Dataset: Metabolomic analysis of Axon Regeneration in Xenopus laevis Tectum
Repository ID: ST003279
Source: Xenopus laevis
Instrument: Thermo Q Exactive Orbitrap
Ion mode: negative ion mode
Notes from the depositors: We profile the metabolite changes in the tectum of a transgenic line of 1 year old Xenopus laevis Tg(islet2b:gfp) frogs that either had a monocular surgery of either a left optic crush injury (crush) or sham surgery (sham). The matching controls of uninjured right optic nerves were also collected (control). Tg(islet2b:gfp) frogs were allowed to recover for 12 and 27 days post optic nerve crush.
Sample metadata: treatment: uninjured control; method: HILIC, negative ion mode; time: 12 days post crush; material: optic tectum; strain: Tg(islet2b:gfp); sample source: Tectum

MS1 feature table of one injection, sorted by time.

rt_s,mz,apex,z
231,107.9928,8.6e4,-
231,232.1091,8.5e4,-
231,263.1152,4.9e4,-
231,789.4399,3.3e4,-
231,87.7190,2.0e4,-
231,87.7157,1.9e4,-
231,117.0197,1.8e4,-
231,87.7172,1.8e4,-
235,246.1251,2.2e5,-
235,127.8965,2.0e5,-
235,260.1409,2.0e5,-
235,107.9928,1.9e5,-
235,222.8299,1.7e5,-
235,258.9164,1.6e5,-
235,228.9942,1.2e5,-
235,188.9328,1.2e5,-
235,249.9421,1.1e5,-
235,182.9882,1.0e5,-
235,219.0907,9.9e4,-
235,284.0815,9.8e4,-
235,161.8753,9.7e4,-
235,270.0658,9.3e4,-
235,164.0043,9.1e4,-
235,217.8656,8.7e4,-
235,215.8685,7.9e4,-
235,203.8443,7.4e4,-
235,336.8596,7.4e4,-
235,162.9023,7.4e4,-
235,244.8071,7.4e4,-
235,236.0811,7.1e4,-
235,212.8846,6.8e4,-
235,194.9884,6.7e4,-
235,194.9242,6.5e4,-
235,118.0038,6.1e4,-
235,408.1797,5.2e4,-
235,210.8238,4.4e4,-
235,87.7144,4.2e4,-
235,153.9915,3.9e4,-
235,130.9558,3.8e4,-
235,208.9877,2.8e4,-
